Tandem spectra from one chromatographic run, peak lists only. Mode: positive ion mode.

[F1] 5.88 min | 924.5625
184.0734 | 0.11
730.5375 | 1.00
924.5640 | 0.26

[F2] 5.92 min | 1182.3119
603.5321 | 0.83
604.5356 | 0.09
788.5366 | 1.00
789.5414 | 0.10

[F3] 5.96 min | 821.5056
184.0721 | 0.17
195.0364 | 0.41
420.3838 | 0.05
497.4134 | 0.62
609.4656 | 0.23
627.4719 | 0.22
627.5306 | 0.11
628.5387 | 0.09
763.6014 | 0.10
804.5049 | 0.09
812.5373 | 0.08
812.5626 | 0.04
813.5394 | 0.06
821.5049 | 1.00

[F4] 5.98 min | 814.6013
184.0733 | 0.15
627.5312 | 0.07
628.5347 | 0.10
629.5424 | 0.84
756.5501 | 1.00

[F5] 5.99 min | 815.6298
184.0731 | 0.16
628.5350 | 0.06
629.5450 | 0.08
630.5477 | 0.54
756.5516 | 0.07
757.5530 | 1.00

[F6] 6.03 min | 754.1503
184.0733 | 1.00
264.2610 | 0.08
330.3040 | 0.04
334.3149 | 0.04
565.5241 | 0.24
574.5572 | 0.12
592.5648 | 0.06
695.4315 | 0.05
695.4615 | 0.08

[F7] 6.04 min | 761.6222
184.0738 | 0.47
703.5743 | 1.00

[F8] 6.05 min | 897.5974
184.0735 | 0.19
703.5735 | 1.00
800.6310 | 0.04

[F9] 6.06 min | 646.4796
257.2092 | 0.22
264.2666 | 0.01
283.2268 | 0.05
285.2378 | 0.11
292.3034 | 0.02
311.2603 | 0.03
362.2427 | 0.05
364.2607 | 0.03
380.2248 | 0.02
390.2748 | 0.16
505.4635 | 0.14
593.5060 | 0.02
628.5859 | 0.01
646.4787 | 1.00

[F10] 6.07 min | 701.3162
166.0683 | 0.07
184.0723 | 1.00
313.2691 | 0.06
389.2818 | 0.05
539.5515 | 0.06
560.4695 | 0.11
560.5005 | 0.05
575.5187 | 0.05
683.5423 | 0.40

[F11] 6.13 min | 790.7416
369.3512 | 1.00
404.3883 | 0.30
603.5306 | 0.06
604.5358 | 0.08
605.5408 | 0.52
649.5100 | 0.05

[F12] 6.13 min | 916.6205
369.3528 | 0.06
605.5475 | 0.05
639.5672 | 1.00
899.5987 | 0.32
916.6157 | 0.13

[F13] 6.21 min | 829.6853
146.9828 | 0.04
184.0739 | 1.00
624.4857 | 0.05
630.5734 | 0.04
646.4829 | 0.71
730.6023 | 0.04
770.4877 | 0.71
770.5662 | 0.05
771.5726 | 0.24
826.8693 | 0.04

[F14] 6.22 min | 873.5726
184.0733 | 0.08
613.5533 | 1.00
688.6371 | 0.04
873.5839 | 0.24

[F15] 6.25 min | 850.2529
223.0616 | 0.04
267.0026 | 0.06
281.0509 | 0.09
297.0800 | 0.05
341.0199 | 0.12
355.0715 | 0.43
371.1020 | 0.31
429.0863 | 0.14
445.1205 | 0.19
503.1034 | 0.06
519.1364 | 0.03
665.5493 | 0.03
815.2126 | 0.14
850.2481 | 1.00

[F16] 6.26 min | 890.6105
613.5537 | 1.00
630.5541 | 0.05
705.5794 | 0.28
732.5578 | 0.04
790.6495 | 0.06
792.6602 | 0.20
810.6707 | 0.07
830.5173 | 0.21
832.5826 | 0.14
873.5856 | 0.34
890.6003 | 0.43

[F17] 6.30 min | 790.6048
184.0739 | 0.10
605.5461 | 1.00
732.5493 | 0.57

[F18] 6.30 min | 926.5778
184.0737 | 0.11
732.5499 | 1.00
926.5790 | 0.23

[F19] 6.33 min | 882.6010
184.0733 | 0.14
605.5486 | 0.82
865.5760 | 0.12
882.5974 | 1.00

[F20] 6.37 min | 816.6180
184.0738 | 0.17
631.5637 | 0.84
758.5668 | 1.00

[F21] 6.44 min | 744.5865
184.0727 | 0.14
313.2727 | 0.06
564.5313 | 0.23
575.5021 | 0.06
582.5430 | 0.29
603.5322 | 1.00
709.5778 | 0.09
727.5894 | 0.06

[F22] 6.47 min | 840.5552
184.0725 | 0.14
655.5636 | 0.55
699.5315 | 0.98
782.5665 | 0.98
840.5582 | 1.00

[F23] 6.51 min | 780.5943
146.9817 | 0.10
184.0723 | 0.21
575.5024 | 0.21
597.4810 | 0.83
605.5484 | 0.10
721.4750 | 1.00
722.5562 | 0.07
758.5656 | 0.16
759.5710 | 0.18
760.5765 | 0.05
778.0422 | 0.04

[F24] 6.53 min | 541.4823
85.0270 | 0.22
211.2012 | 0.24
285.2299 | 0.34
285.2514 | 0.14
313.2747 | 0.47
523.4599 | 1.00
523.4747 | 0.19
523.5325 | 0.74

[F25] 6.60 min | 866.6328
184.0729 | 0.11
681.5788 | 0.51
808.5814 | 1.00

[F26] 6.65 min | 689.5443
59.0594 | 0.02
184.0722 | 0.07
264.2624 | 0.06
308.2972 | 0.05
500.4187 | 0.09
501.4295 | 0.08
530.5178 | 0.15
548.5335 | 0.30
563.5142 | 0.06
563.5454 | 0.02
613.4985 | 0.15
631.5177 | 0.09
671.5575 | 0.03
689.5507 | 1.00

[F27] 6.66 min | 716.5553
184.0734 | 0.29
575.5024 | 0.41
716.5527 | 1.00

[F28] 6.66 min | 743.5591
601.5176 | 0.10
602.5209 | 1.00

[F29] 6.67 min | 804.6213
184.0730 | 0.16
619.5640 | 0.25
746.5653 | 1.00

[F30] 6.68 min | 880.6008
184.0753 | 0.13
264.2644 | 0.12
590.5663 | 0.04
602.5800 | 0.36
604.6009 | 0.06
620.5921 | 0.28
638.5898 | 0.07
695.5739 | 0.15
782.6474 | 1.00
793.5745 | 0.08
800.6581 | 0.27
822.5884 | 0.35
822.6276 | 0.08
862.6184 | 0.04

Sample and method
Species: Mus musculus
Study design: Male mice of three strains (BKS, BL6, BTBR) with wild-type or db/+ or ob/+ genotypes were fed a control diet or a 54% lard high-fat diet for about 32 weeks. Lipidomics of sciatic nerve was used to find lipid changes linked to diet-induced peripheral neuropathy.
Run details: genotype: db/+ heterozygote; material: sciatic nerve; strain: BKS (C57BLKS/J); treatment: control diet; method: QTOF positive mode; time: 36 weeks of age
Title: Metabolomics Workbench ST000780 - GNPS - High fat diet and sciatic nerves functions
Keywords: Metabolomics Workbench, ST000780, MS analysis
